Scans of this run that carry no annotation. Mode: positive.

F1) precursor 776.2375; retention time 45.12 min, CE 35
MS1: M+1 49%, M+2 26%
idx|m/z|intensità
1|740.570|100
2|701.990|54
3|281.126|49
4|757.458|32
5|429.006|31
6|758.282|25
7|445.134|22
8|502.972|21
9|693.307|17
10|703.063|17

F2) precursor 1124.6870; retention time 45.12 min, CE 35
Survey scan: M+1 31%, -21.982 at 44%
idx|m/z|intensità
1|1066.650|100
2|1065.751|44
3|1106.666|28
4|1105.658|8
5|995.696|8
6|1067.599|7
7|1096.630|4
8|1038.688|4
9|994.553|3
10|864.569|2

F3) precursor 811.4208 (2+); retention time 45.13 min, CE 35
idx|m/z|intensità
1|736.628|100
2|680.105|44
3|1164.530|19
4|737.611|15
5|666.136|12
6|722.635|12
7|1165.592|11
8|787.912|10
9|788.573|10
10|681.014|9

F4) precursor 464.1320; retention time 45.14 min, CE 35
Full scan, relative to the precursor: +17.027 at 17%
idx|m/z|intensità
1|195.124|100
2|209.025|83
3|193.015|42
4|194.102|41
5|208.150|29
6|211.029|15
7|445.402|15
8|207.099|15
9|227.072|11
10|209.986|9

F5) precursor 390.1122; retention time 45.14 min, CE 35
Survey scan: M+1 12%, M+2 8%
idx|m/z|intensità
1|308.050|100
2|298.061|62
3|297.033|27
4|136.947|27
5|251.165|24
6|374.768|16
7|364.106|10
8|137.913|10
9|317.357|10
10|311.675|10

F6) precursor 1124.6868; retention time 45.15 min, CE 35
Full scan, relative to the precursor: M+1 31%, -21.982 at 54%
idx|m/z|intensità
1|1066.601|100
2|1065.644|56
3|1106.632|25
4|1105.633|12
5|995.589|7
6|1067.703|5
7|994.600|4
8|1096.582|4
9|1038.661|4
10|1037.634|3

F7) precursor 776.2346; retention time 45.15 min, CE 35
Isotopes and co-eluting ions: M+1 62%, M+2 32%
idx|m/z|intensità
1|740.424|100
2|701.983|70
3|502.964|49
4|429.185|34
5|758.527|33
6|645.855|31
7|370.975|30
8|281.098|30
9|749.705|28
10|661.334|27

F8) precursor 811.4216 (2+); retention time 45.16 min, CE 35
idx|m/z|intensità
1|736.581|100
2|680.078|49
3|737.477|19
4|1164.553|15
5|722.631|14
6|788.694|12
7|787.861|11
8|1165.594|11
9|666.560|9
10|681.011|8

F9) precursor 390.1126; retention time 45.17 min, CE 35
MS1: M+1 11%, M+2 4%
idx|m/z|intensità
1|308.019|100
2|372.354|81
3|349.145|24
4|381.731|23
5|252.713|19
6|344.392|19
7|346.797|18
8|137.182|16
9|354.274|15
10|375.027|15

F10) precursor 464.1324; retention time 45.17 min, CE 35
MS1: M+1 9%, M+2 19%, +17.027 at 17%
idx|m/z|intensità
1|195.041|100
2|209.050|69
3|193.078|32
4|194.066|30
5|208.237|27
6|211.069|14
7|207.118|13
8|196.144|11
9|445.261|11
10|226.948|11

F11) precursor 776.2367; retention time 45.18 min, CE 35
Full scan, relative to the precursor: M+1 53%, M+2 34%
idx|m/z|intensità
1|281.159|100
2|740.121|78
3|758.480|64
4|740.785|57
5|502.869|49
6|702.093|42
7|371.123|33
8|729.626|26
9|645.310|26
10|429.091|24

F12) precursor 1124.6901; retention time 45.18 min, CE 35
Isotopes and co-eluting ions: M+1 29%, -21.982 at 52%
idx|m/z|intensità
1|1066.622|100
2|1065.662|38
3|1106.702|22
4|1105.831|11
5|995.602|7
6|1067.585|5
7|1038.598|4
8|1096.626|4
9|994.636|3
10|864.568|3

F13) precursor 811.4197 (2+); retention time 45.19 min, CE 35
idx|m/z|intensità
1|736.572|100
2|680.077|46
3|737.576|20
4|788.164|19
5|722.675|14
6|1164.552|14
7|1165.529|10
8|793.175|9
9|681.054|9
10|1065.458|8

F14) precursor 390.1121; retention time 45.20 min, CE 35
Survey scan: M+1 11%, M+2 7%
idx|m/z|intensità
1|372.455|100
2|308.108|90
3|371.315|85
4|137.081|83
5|165.213|43
6|178.141|40
7|376.264|37
8|279.909|31
9|382.239|31
10|252.069|29

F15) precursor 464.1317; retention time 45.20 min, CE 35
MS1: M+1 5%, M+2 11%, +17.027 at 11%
idx|m/z|intensità
1|195.024|100
2|209.011|88
3|194.005|30
4|193.029|28
5|207.981|20
6|445.301|18
7|211.131|16
8|446.263|13
9|226.978|12
10|207.132|11

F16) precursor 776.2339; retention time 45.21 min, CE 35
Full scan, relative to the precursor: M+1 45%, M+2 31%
idx|m/z|intensità
1|502.724|100
2|429.122|73
3|281.040|61
4|740.619|54
5|758.417|45
6|340.958|41
7|702.046|39
8|757.673|35
9|370.986|33
10|266.923|29

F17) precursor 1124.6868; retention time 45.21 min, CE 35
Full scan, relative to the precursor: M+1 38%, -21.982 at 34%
idx|m/z|intensità
1|1066.672|100
2|1065.684|49
3|1106.689|24
4|1105.678|12
5|995.599|7
6|1067.601|5
7|994.680|4
8|1096.726|4
9|1038.698|3
10|899.497|2

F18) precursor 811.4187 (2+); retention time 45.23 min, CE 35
idx|m/z|intensità
1|737.008|100
2|736.343|85
3|679.885|47
4|680.550|40
5|788.094|29
6|1164.486|29
7|722.602|21
8|1165.566|16
9|1065.447|14
10|666.540|13

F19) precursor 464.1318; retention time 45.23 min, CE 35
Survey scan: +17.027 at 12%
idx|m/z|intensità
1|209.037|100
2|195.087|84
3|194.054|32
4|193.020|26
5|208.051|21
6|211.131|20
7|445.353|12
8|446.291|11
9|207.012|10
10|210.146|10

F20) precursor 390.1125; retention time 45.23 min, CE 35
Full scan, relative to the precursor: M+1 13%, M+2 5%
idx|m/z|intensità
1|308.058|100
2|372.289|86
3|137.073|82
4|371.304|45
5|164.192|37
6|362.099|36
7|321.973|34
8|165.001|33
9|136.008|32
10|347.068|31

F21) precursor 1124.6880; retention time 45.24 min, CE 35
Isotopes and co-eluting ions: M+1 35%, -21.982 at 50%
idx|m/z|intensità
1|1066.620|100
2|1065.638|62
3|1106.625|25
4|1105.639|12
5|995.631|7
6|994.557|6
7|1067.602|5
8|1038.650|4
9|1096.681|4
10|1095.806|3

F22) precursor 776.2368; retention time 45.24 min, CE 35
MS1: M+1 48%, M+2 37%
idx|m/z|intensità
1|702.238|100
2|740.658|81
3|757.122|79
4|281.080|71
5|645.713|66
6|503.294|36
7|758.133|34
8|429.055|30
9|267.041|30
10|249.051|29

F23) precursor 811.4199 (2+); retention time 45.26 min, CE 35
idx|m/z|intensità
1|736.288|100
2|736.920|89
3|679.868|47
4|680.561|45
5|788.145|31
6|737.565|29
7|1164.524|29
8|666.054|20
9|1221.550|14
10|1165.552|13

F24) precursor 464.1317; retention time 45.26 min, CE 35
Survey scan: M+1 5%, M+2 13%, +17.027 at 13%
idx|m/z|intensità
1|195.042|100
2|209.007|84
3|194.070|40
4|193.157|33
5|208.067|22
6|445.323|21
7|211.078|16
8|227.015|15
9|210.064|13
10|207.076|11

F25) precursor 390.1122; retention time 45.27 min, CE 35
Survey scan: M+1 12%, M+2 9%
idx|m/z|intensità
1|298.010|100
2|372.198|63
3|307.891|53
4|296.977|34
5|281.983|25
6|371.247|23
7|223.136|15
8|136.993|12
9|322.013|12
10|150.087|10

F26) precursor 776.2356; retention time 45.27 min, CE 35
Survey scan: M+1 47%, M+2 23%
idx|m/z|intensità
1|701.854|100
2|503.041|68
3|355.114|58
4|281.075|52
5|740.315|50
6|429.149|46
7|645.507|40
8|758.487|34
9|341.141|31
10|370.986|26

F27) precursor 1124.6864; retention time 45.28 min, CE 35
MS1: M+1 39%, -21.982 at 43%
idx|m/z|intensità
1|1066.654|100
2|1065.646|38
3|1106.602|26
4|1105.579|8
5|995.690|7
6|1067.609|5
7|1096.714|4
8|1038.629|3
9|994.658|3
10|864.565|2

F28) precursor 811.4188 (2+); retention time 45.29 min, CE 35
idx|m/z|intensità
1|736.588|100
2|680.079|45
3|737.437|18
4|1164.576|17
5|666.053|15
6|788.191|14
7|681.012|12
8|1165.525|11
9|722.564|10
10|1065.533|8

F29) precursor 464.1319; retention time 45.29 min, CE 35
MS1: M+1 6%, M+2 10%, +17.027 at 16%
idx|m/z|intensità
1|195.016|100
2|208.989|84
3|193.112|34
4|194.079|29
5|211.107|26
6|208.116|20
7|445.467|16
8|446.334|14
9|209.961|14
10|207.167|12

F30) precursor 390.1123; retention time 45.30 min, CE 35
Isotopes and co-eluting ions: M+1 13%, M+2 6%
idx|m/z|intensità
1|307.805|100
2|372.375|84
3|137.072|44
4|375.159|29
5|164.091|27
6|279.231|23
7|321.788|20
8|165.056|17
9|382.316|14
10|359.363|13

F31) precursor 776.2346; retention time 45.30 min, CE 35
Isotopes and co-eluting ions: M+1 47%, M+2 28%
idx|m/z|intensità
1|740.602|100
2|701.962|100
3|281.119|91
4|758.968|72
5|444.884|52
6|757.915|50
7|502.677|48
8|355.274|39
9|428.894|38
10|645.596|31

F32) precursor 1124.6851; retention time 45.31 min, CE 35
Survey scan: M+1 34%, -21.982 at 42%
idx|m/z|intensità
1|1066.616|100
2|1065.630|44
3|1106.664|27
4|1105.660|9
5|995.613|7
6|1067.682|5
7|994.586|4
8|1096.673|4
9|1038.698|4
10|864.463|3

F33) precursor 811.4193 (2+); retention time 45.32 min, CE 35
idx|m/z|intensità
1|737.051|100
2|736.283|81
3|680.127|70
4|788.164|33
5|1164.569|24
6|722.564|23
7|666.062|21
8|1165.588|18
9|681.122|15
10|1221.533|12

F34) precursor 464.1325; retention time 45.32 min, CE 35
idx|m/z|intensità
1|195.070|100
2|209.179|93
3|208.191|48
4|194.079|38
5|192.947|32
6|210.967|23
7|445.389|16
8|196.049|13
9|209.998|12
10|446.416|11

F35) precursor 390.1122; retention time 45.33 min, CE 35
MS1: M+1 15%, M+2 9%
idx|m/z|intensità
1|372.372|100
2|308.072|100
3|137.157|65
4|371.261|45
5|165.129|35
6|164.113|33
7|374.871|30
8|322.094|30
9|380.709|24
10|344.302|24

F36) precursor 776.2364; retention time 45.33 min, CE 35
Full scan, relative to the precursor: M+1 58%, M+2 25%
idx|m/z|intensità
1|702.103|100
2|502.865|68
3|740.760|64
4|281.158|59
5|740.123|49
6|444.704|47
7|429.050|40
8|645.296|35
9|370.838|29
10|739.433|27

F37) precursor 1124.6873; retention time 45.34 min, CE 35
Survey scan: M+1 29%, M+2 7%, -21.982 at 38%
idx|m/z|intensità
1|1066.593|100
2|1065.629|61
3|1106.606|26
4|1105.640|14
5|995.638|8
6|1067.753|7
7|994.637|5
8|1096.674|4
9|1038.673|4
10|1107.641|3

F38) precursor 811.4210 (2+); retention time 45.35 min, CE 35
idx|m/z|intensità
1|736.991|100
2|736.324|95
3|680.097|86
4|788.119|34
5|1164.542|27
6|666.023|24
7|722.661|18
8|1165.538|13
9|681.070|13
10|793.229|13

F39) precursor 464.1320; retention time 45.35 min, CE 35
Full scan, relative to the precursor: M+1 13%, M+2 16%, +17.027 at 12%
idx|m/z|intensità
1|209.060|100
2|195.057|99
3|193.036|37
4|194.093|36
5|208.045|34
6|207.161|18
7|211.002|13
8|445.341|13
9|446.346|13
10|196.164|8

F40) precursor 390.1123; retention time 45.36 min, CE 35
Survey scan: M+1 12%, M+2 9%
idx|m/z|intensità
1|308.017|100
2|372.346|86
3|371.291|58
4|137.078|45
5|251.191|28
6|165.110|20
7|382.239|20
8|307.096|19
9|343.332|17
10|374.753|17

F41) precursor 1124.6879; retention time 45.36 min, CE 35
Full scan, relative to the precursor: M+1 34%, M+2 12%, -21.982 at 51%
idx|m/z|intensità
1|1066.667|100
2|1065.848|65
3|1106.656|29
4|1105.760|14
5|995.587|9
6|1067.727|7
7|1038.724|6
8|1096.640|4
9|994.570|4
10|864.537|2

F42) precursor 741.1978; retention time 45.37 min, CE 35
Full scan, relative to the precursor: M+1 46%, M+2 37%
idx|m/z|intensità
1|723.490|100
2|725.298|69
3|722.352|67
4|726.077|65
5|519.019|59
6|593.035|55
7|577.244|47
8|442.044|44
9|516.932|43
10|502.904|43

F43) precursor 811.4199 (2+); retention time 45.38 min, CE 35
idx|m/z|intensità
1|736.608|100
2|680.076|47
3|788.142|17
4|737.407|17
5|1164.533|15
6|722.653|14
7|666.063|11
8|1165.556|9
9|681.009|9
10|1065.484|7

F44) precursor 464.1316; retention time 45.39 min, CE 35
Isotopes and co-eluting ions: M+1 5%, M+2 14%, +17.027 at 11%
idx|m/z|intensità
1|195.108|100
2|209.075|80
3|194.050|37
4|192.997|30
5|211.039|22
6|208.071|22
7|445.395|15
8|226.987|13
9|210.078|12
10|446.434|10

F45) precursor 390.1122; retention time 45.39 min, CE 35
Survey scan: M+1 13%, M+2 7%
idx|m/z|intensità
1|307.981|100
2|372.381|54
3|137.047|32
4|381.109|30
5|382.155|24
6|163.990|23
7|371.395|23
8|321.876|15
9|164.887|15
10|152.942|12

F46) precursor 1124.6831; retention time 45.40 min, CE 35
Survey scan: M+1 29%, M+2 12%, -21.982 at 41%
idx|m/z|intensità
1|1066.656|100
2|1065.651|52
3|1106.650|24
4|1105.610|12
5|995.605|7
6|1067.595|4
7|994.581|4
8|1038.695|4
9|1096.656|4
10|1095.629|2

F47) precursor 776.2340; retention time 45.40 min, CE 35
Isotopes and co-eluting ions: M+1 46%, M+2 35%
idx|m/z|intensità
1|701.939|100
2|740.654|82
3|429.016|35
4|281.178|29
5|502.456|19
6|758.298|18
7|355.222|18
8|739.264|15
9|757.355|14
10|503.067|13

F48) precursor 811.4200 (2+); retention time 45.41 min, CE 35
idx|m/z|intensità
1|736.375|100
2|737.047|93
3|680.074|69
4|1164.522|25
5|788.086|20
6|666.045|18
7|722.620|16
8|681.079|16
9|1165.540|15
10|801.665|12

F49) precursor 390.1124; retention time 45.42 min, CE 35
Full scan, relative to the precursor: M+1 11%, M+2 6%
idx|m/z|intensità
1|372.363|100
2|308.103|80
3|137.039|56
4|371.417|53
5|165.122|43
6|374.667|23
7|346.157|19
8|343.118|16
9|381.070|15
10|352.360|13

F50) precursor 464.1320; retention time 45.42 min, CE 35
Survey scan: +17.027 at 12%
idx|m/z|intensità
1|195.058|100
2|209.158|96
3|194.101|48
4|193.017|42
5|208.170|37
6|446.176|20
7|445.330|19
8|211.043|17
9|210.120|13
10|192.090|9

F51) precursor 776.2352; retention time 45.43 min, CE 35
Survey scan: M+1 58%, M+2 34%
idx|m/z|intensità
1|701.980|100
2|281.180|89
3|740.635|57
4|502.941|53
5|758.280|47
6|355.112|44
7|267.042|44
8|645.739|36
9|444.874|32
10|371.278|31

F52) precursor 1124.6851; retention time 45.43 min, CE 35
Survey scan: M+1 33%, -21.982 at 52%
idx|m/z|intensità
1|1066.650|100
2|1065.673|65
3|1106.623|25
4|1105.602|14
5|995.613|8
6|1067.639|6
7|994.618|5
8|1038.650|4
9|1096.599|3
10|1037.674|2

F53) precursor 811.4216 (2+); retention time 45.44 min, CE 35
idx|m/z|intensità
1|736.563|100
2|680.081|51
3|737.444|24
4|1164.536|21
5|1165.517|13
6|788.603|12
7|793.135|10
8|787.922|10
9|1065.499|9
10|723.193|8

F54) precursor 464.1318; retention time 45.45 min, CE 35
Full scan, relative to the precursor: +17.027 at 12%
idx|m/z|intensità
1|195.041|100
2|209.041|94
3|194.106|40
4|192.996|33
5|208.131|20
6|445.359|19
7|210.068|17
8|211.117|16
9|207.111|13
10|196.112|10

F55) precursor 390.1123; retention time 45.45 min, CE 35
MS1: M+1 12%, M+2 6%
idx|m/z|intensità
1|372.254|100
2|137.119|90
3|308.099|42
4|165.070|26
5|371.110|24
6|382.812|20
7|164.104|17
8|241.922|16
9|322.046|16
10|332.064|13

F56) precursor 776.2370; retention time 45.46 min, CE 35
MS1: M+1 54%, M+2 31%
idx|m/z|intensità
1|740.618|100
2|281.054|47
3|702.075|43
4|753.602|36
5|757.489|30
6|645.450|30
7|503.139|20
8|502.537|20
9|429.065|19
10|759.740|18

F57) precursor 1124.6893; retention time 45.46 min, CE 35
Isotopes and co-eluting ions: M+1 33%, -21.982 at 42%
idx|m/z|intensità
1|1066.608|100
2|1065.595|31
3|1106.672|22
4|1105.879|11
5|995.664|7
6|1067.614|6
7|1096.612|4
8|1038.706|3
9|994.595|3
10|864.588|2

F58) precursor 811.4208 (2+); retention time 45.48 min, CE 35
idx|m/z|intensità
1|736.606|100
2|680.097|51
3|737.502|21
4|788.130|20
5|1164.538|16
6|666.078|12
7|722.634|12
8|681.012|10
9|1165.594|10
10|1065.496|8

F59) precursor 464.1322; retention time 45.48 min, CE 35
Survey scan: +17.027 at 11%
idx|m/z|intensità
1|195.007|100
2|209.094|67
3|194.028|30
4|208.024|19
5|193.061|18
6|445.204|13
7|211.148|13
8|210.134|11
9|207.064|10
10|227.135|9

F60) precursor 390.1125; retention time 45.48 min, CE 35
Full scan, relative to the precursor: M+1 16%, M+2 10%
idx|m/z|intensità
1|308.001|100
2|137.055|89
3|372.278|69
4|371.415|55
5|375.122|41
6|382.067|30
7|165.163|28
8|376.054|18
9|164.116|17
10|279.168|15

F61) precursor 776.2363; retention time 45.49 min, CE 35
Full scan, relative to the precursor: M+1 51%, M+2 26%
idx|m/z|intensità
1|281.116|100
2|701.804|68
3|740.129|65
4|503.080|57
5|355.188|52
6|429.076|47
7|371.003|40
8|645.208|33
9|445.016|29
10|758.519|23

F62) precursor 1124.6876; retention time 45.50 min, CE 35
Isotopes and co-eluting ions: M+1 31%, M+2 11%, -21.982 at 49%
idx|m/z|intensità
1|1066.639|100
2|1065.599|76
3|1106.636|26
4|1105.601|17
5|995.651|7
6|994.541|6
7|1067.690|5
8|1038.671|3
9|1037.687|3
10|1096.654|3

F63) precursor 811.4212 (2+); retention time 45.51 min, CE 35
idx|m/z|intensità
1|736.547|100
2|680.073|44
3|737.517|18
4|788.119|18
5|1164.504|18
6|722.656|12
7|666.008|10
8|681.026|9
9|1165.454|9
10|793.584|8

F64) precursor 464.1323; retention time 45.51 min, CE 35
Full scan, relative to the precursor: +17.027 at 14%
idx|m/z|intensità
1|195.089|100
2|209.035|84
3|194.109|53
4|208.139|35
5|193.040|33
6|211.055|26
7|445.411|21
8|210.015|13
9|227.002|12
10|192.221|12

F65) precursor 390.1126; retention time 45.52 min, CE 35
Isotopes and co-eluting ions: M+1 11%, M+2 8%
idx|m/z|intensità
1|372.362|100
2|308.021|84
3|137.052|72
4|380.698|50
5|322.073|37
6|307.316|29
7|165.127|25
8|164.142|25
9|382.237|20
10|375.938|20

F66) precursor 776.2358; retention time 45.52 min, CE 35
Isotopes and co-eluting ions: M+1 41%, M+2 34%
idx|m/z|intensità
1|740.566|100
2|701.960|70
3|502.672|43
4|429.007|38
5|757.881|33
6|281.237|31
7|354.933|26
8|341.103|24
9|371.041|22
10|578.664|21

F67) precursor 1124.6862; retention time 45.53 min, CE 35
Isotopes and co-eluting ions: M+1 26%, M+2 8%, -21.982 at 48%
idx|m/z|intensità
1|1066.645|100
2|1065.709|66
3|1106.642|25
4|1105.637|14
5|995.628|6
6|994.622|5
7|1067.777|5
8|1096.681|4
9|1038.664|4
10|1037.677|2

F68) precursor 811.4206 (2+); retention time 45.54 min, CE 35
idx|m/z|intensità
1|737.012|100
2|736.311|98
3|679.869|44
4|680.548|40
5|788.083|30
6|1164.525|29
7|722.615|20
8|1165.523|16
9|666.053|16
10|793.184|11

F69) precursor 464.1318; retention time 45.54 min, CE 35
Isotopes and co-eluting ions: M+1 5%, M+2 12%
idx|m/z|intensità
1|195.128|100
2|209.031|98
3|194.072|48
4|193.064|38
5|208.188|31
6|445.485|19
7|211.031|14
8|210.084|11
9|196.172|11
10|207.097|9

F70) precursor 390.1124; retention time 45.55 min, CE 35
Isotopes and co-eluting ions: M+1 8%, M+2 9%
idx|m/z|intensità
1|371.351|100
2|308.125|85
3|372.362|80
4|137.154|68
5|165.134|46
6|164.029|43
7|251.111|31
8|382.018|29
9|354.297|28
10|321.775|22

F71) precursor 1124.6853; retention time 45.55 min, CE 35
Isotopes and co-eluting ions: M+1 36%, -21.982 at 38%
idx|m/z|intensità
1|1066.641|100
2|1065.643|41
3|1106.689|23
4|1105.751|12
5|1067.626|8
6|995.706|6
7|1038.719|5
8|1096.685|4
9|994.479|3
10|864.522|2

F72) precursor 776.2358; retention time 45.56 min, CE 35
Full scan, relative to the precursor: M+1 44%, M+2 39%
idx|m/z|intensità
1|281.083|100
2|740.496|87
3|502.907|82
4|444.993|51
5|702.159|49
6|371.036|39
7|758.533|37
8|355.040|30
9|428.986|28
10|645.364|23

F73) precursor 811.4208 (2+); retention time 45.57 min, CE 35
idx|m/z|intensità
1|736.624|100
2|680.132|48
3|737.540|22
4|1164.617|17
5|788.540|14
6|1165.593|12
7|722.646|9
8|665.758|9
9|666.603|9
10|681.037|9

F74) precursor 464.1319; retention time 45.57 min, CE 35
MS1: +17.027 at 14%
idx|m/z|intensità
1|195.097|100
2|209.113|95
3|194.079|42
4|208.081|37
5|193.035|35
6|207.110|21
7|211.051|18
8|227.007|16
9|446.430|14
10|417.358|11

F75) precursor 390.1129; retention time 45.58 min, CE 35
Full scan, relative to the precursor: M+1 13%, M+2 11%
idx|m/z|intensità
1|372.353|100
2|307.996|65
3|371.262|57
4|137.083|56
5|165.094|36
6|381.033|22
7|376.014|16
8|322.018|14
9|361.850|14
10|375.098|12

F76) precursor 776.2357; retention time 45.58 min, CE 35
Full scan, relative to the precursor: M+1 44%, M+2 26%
idx|m/z|intensità
1|702.091|100
2|740.185|69
3|502.975|64
4|281.183|56
5|370.941|54
6|341.043|48
7|759.303|47
8|688.152|44
9|753.682|44
10|757.729|42

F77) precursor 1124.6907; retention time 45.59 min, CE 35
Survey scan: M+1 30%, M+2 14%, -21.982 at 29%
idx|m/z|intensità
1|1066.617|100
2|1065.648|66
3|1106.647|25
4|1105.657|17
5|995.666|6
6|994.622|6
7|1067.635|6
8|1038.639|4
9|1096.659|4
10|1037.679|3

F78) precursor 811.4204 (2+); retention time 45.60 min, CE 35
idx|m/z|intensità
1|736.553|100
2|680.105|44
3|737.527|18
4|788.129|18
5|1164.550|15
6|666.033|11
7|722.575|10
8|1165.556|10
9|793.661|8
10|680.899|8

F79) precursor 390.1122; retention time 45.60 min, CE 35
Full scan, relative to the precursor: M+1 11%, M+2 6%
idx|m/z|intensità
1|307.956|100
2|372.441|71
3|371.386|70
4|137.078|56
5|374.657|43
6|165.083|29
7|347.188|24
8|356.902|20
9|164.205|19
10|360.286|17

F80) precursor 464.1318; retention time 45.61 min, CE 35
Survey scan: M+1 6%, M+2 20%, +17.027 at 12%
idx|m/z|intensità
1|195.020|100
2|209.060|90
3|194.122|40
4|193.045|32
5|211.091|31
6|208.083|24
7|445.393|19
8|210.169|17
9|207.141|16
10|446.443|11

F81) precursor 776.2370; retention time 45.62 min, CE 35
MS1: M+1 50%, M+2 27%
idx|m/z|intensità
1|701.991|100
2|740.294|76
3|281.117|67
4|371.004|56
5|502.929|49
6|740.975|37
7|355.037|30
8|645.819|22
9|757.337|21
10|730.216|18

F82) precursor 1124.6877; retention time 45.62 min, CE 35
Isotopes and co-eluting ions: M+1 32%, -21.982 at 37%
idx|m/z|intensità
1|1066.639|100
2|1065.667|76
3|1106.656|26
4|1105.646|16
5|1067.733|7
6|995.643|6
7|994.666|5
8|1096.638|4
9|1038.674|3
10|1037.733|2

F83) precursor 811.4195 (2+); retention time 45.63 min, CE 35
idx|m/z|intensità
1|736.606|100
2|680.029|47
3|737.486|16
4|1164.544|15
5|788.595|12
6|787.815|12
7|1165.594|10
8|681.034|9
9|666.518|9
10|1065.484|8

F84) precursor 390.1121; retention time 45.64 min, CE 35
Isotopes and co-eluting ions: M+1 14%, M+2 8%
idx|m/z|intensità
1|308.049|100
2|371.710|42
3|137.035|33
4|165.142|33
5|381.366|28
6|372.397|21
7|164.140|14
8|374.812|13
9|343.388|13
10|362.335|12

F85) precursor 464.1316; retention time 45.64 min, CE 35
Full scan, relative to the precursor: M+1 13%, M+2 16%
idx|m/z|intensità
1|195.086|100
2|209.073|72
3|208.179|25
4|445.391|21
5|194.121|20
6|193.164|20
7|211.049|15
8|210.072|13
9|196.113|9
10|207.246|9

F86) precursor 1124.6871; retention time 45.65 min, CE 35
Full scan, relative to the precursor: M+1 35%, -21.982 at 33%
idx|m/z|intensità
1|1066.628|100
2|1065.637|59
3|1106.607|26
4|1105.585|12
5|1067.626|7
6|995.619|7
7|994.600|5
8|1038.635|4
9|1096.649|3
10|1037.662|2

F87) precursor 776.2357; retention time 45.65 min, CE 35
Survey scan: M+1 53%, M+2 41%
idx|m/z|intensità
1|740.605|100
2|281.145|88
3|645.414|73
4|429.078|57
5|370.997|44
6|502.684|43
7|702.068|35
8|757.640|30
9|340.988|22
10|296.779|20

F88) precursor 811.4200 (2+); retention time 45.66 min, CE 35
idx|m/z|intensità
1|736.572|100
2|680.073|52
3|788.041|19
4|737.481|17
5|1164.567|16
6|722.681|13
7|1165.566|11
8|666.064|10
9|681.004|8
10|801.725|7

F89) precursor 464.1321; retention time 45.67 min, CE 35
idx|m/z|intensità
1|209.020|100
2|195.043|92
3|193.071|50
4|194.061|31
5|208.182|27
6|210.952|23
7|207.039|21
8|445.342|18
9|227.016|11
10|209.895|8

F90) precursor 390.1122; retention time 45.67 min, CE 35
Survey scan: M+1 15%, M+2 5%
idx|m/z|intensità
1|307.930|100
2|137.097|73
3|372.335|56
4|371.241|31
5|165.030|31
6|344.383|28
7|347.300|24
8|251.191|19
9|163.929|19
10|206.994|16

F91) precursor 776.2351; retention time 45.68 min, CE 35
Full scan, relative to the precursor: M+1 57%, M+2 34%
idx|m/z|intensità
1|740.580|100
2|701.834|58
3|503.057|54
4|702.520|53
5|281.139|52
6|757.510|46
7|429.085|45
8|758.706|37
9|371.158|31
10|739.357|29

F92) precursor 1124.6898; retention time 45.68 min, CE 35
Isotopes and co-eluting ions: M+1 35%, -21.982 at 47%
idx|m/z|intensità
1|1066.632|100
2|1065.731|60
3|1106.628|27
4|1105.736|13
5|995.575|8
6|1067.673|7
7|1038.679|4
8|994.564|4
9|1096.595|4
10|864.460|3

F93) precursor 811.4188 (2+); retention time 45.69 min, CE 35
idx|m/z|intensità
1|736.345|100
2|737.049|96
3|679.877|48
4|680.558|41
5|788.095|32
6|1164.525|25
7|665.989|20
8|1165.519|20
9|793.561|16
10|722.479|14

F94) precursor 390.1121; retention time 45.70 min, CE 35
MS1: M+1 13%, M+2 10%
idx|m/z|intensità
1|307.905|100
2|137.160|57
3|164.092|56
4|372.263|47
5|165.121|38
6|382.163|32
7|223.113|27
8|251.190|20
9|344.277|17
10|343.235|16

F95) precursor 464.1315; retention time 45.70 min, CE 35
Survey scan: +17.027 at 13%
idx|m/z|intensità
1|195.083|100
2|209.024|90
3|194.037|34
4|193.038|34
5|208.088|23
6|211.054|19
7|445.433|18
8|207.131|14
9|210.197|13
10|446.444|10

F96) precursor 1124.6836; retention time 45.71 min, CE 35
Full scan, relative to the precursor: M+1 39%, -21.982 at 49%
idx|m/z|intensità
1|1066.648|100
2|1065.645|92
3|1106.647|25
4|1105.627|20
5|995.594|8
6|994.624|6
7|1067.632|5
8|1038.660|4
9|1037.616|4
10|1096.565|3

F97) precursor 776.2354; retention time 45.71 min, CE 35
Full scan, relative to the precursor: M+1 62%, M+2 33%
idx|m/z|intensità
1|740.652|100
2|701.890|69
3|281.263|58
4|740.001|42
5|371.026|40
6|645.494|36
7|502.832|35
8|732.973|29
9|355.184|27
10|757.603|27

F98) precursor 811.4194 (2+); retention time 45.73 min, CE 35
idx|m/z|intensità
1|736.581|100
2|680.050|46
3|737.469|22
4|788.089|15
5|1164.504|14
6|722.579|13
7|681.007|11
8|665.975|10
9|1165.541|10
10|793.181|7

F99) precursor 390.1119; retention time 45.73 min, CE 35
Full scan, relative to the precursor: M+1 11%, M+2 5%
idx|m/z|intensità
1|307.952|100
2|137.092|54
3|372.344|40
4|382.376|36
5|164.141|32
6|321.994|22
7|371.371|20
8|346.243|14
9|347.372|13
10|251.276|12

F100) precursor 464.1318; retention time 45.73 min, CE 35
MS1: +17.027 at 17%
idx|m/z|intensità
1|195.144|100
2|209.033|86
3|193.117|36
4|194.059|34
5|208.080|27
6|445.399|27
7|211.001|24
8|210.088|13
9|446.257|10
10|207.010|9

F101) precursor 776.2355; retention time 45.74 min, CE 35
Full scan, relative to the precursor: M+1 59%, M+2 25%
idx|m/z|intensità
1|758.980|100
2|701.922|82
3|740.433|81
4|502.811|58
5|280.968|55
6|340.900|53
7|444.875|49
8|757.427|47
9|688.909|43
10|428.947|38

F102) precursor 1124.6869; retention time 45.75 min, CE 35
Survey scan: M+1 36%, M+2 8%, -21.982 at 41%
idx|m/z|intensità
1|1066.661|100
2|1065.643|47
3|1106.687|24
4|1105.685|11
5|995.616|7
6|994.565|5
7|1067.743|4
8|1096.738|4
9|1038.658|4
10|1095.661|2

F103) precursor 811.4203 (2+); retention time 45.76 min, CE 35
idx|m/z|intensità
1|736.335|100
2|680.147|83
3|736.962|67
4|1164.550|29
5|788.161|28
6|737.634|27
7|722.643|22
8|666.090|22
9|1165.561|16
10|681.106|14

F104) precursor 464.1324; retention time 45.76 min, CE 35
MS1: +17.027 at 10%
idx|m/z|intensità
1|195.031|100
2|209.048|83
3|194.038|37
4|193.029|34
5|208.157|27
6|445.341|18
7|211.045|17
8|210.081|15
9|446.292|11
10|206.981|11

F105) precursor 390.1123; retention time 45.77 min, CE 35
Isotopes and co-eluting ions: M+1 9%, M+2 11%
idx|m/z|intensità
1|307.985|100
2|137.155|100
3|371.325|71
4|165.134|64
5|372.368|55
6|374.896|51
7|164.111|22
8|152.866|22
9|380.787|20
10|178.176|18

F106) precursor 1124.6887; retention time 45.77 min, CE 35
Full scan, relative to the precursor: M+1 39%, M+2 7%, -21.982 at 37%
idx|m/z|intensità
1|1066.649|100
2|1065.712|55
3|1106.650|27
4|1105.743|11
5|995.659|8
6|1067.711|5
7|1038.600|4
8|994.556|3
9|1096.711|3
10|1037.672|2

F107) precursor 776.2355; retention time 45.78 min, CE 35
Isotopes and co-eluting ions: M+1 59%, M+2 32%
idx|m/z|intensità
1|740.383|100
2|281.143|63
3|702.423|53
4|502.915|45
5|371.065|44
6|428.979|42
7|701.732|35
8|759.351|26
9|266.991|23
10|297.075|22

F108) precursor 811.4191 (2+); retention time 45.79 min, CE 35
idx|m/z|intensità
1|736.581|100
2|680.091|51
3|737.450|30
4|1164.588|15
5|722.635|14
6|788.528|14
7|1165.521|11
8|787.801|9
9|801.757|9
10|680.980|8

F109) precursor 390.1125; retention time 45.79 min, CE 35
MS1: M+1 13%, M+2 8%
idx|m/z|intensità
1|372.353|100
2|307.932|81
3|137.065|60
4|371.353|54
5|307.130|36
6|279.189|28
7|374.956|27
8|348.989|27
9|135.121|21
10|165.174|19

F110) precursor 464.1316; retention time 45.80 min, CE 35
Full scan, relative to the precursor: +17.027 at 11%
idx|m/z|intensità
1|195.000|100
2|209.136|94
3|193.007|41
4|194.019|32
5|208.064|31
6|211.137|24
7|207.077|15
8|445.384|12
9|446.258|11
10|210.072|9

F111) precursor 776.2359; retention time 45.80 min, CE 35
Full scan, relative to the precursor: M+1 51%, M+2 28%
idx|m/z|intensità
1|281.172|100
2|740.521|62
3|371.053|58
4|503.026|48
5|701.880|39
6|757.700|36
7|445.196|31
8|428.927|31
9|702.596|30
10|747.617|26

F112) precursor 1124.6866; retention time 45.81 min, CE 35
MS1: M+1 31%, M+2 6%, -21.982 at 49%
idx|m/z|intensità
1|1066.644|100
2|1065.629|57
3|1106.673|28
4|1105.667|13
5|995.601|7
6|1067.652|5
7|994.584|4
8|1038.684|3
9|1096.674|3
10|864.620|3

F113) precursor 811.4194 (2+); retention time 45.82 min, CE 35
idx|m/z|intensità
1|736.630|100
2|680.489|40
3|737.515|28
4|679.851|27
5|788.190|23
6|1164.547|19
7|722.606|14
8|1165.534|11
9|1221.535|9
10|665.919|8

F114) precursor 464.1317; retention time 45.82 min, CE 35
idx|m/z|intensità
1|195.023|100
2|209.015|92
3|194.004|35
4|192.960|31
5|208.079|29
6|211.067|27
7|445.367|19
8|210.174|19
9|196.106|10
10|226.975|9

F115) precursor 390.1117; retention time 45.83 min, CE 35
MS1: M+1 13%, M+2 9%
idx|m/z|intensità
1|307.988|100
2|372.309|68
3|137.131|40
4|382.352|27
5|165.209|25
6|321.906|18
7|380.846|18
8|371.285|17
9|343.951|15
10|252.162|14

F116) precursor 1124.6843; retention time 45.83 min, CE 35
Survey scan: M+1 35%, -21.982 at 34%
idx|m/z|intensità
1|1066.632|100
2|1065.770|50
3|1106.677|28
4|1105.756|8
5|995.609|6
6|1067.647|6
7|1096.674|5
8|1038.759|4
9|994.731|4
10|864.622|3

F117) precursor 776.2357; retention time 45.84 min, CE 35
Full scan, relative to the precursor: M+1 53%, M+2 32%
idx|m/z|intensità
1|281.115|100
2|740.640|96
3|429.097|57
4|502.903|47
5|702.341|41
6|645.666|35
7|355.112|30
8|758.136|30
9|739.886|29
10|370.999|22

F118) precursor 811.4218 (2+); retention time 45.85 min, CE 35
idx|m/z|intensità
1|736.604|100
2|680.096|55
3|788.189|21
4|737.516|20
5|1164.578|18
6|722.667|14
7|680.969|12
8|1165.539|11
9|665.766|9
10|1065.530|8

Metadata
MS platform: LTQ-FT (Thermo Fisher Scientific)
Sample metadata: a blank or control run
Title: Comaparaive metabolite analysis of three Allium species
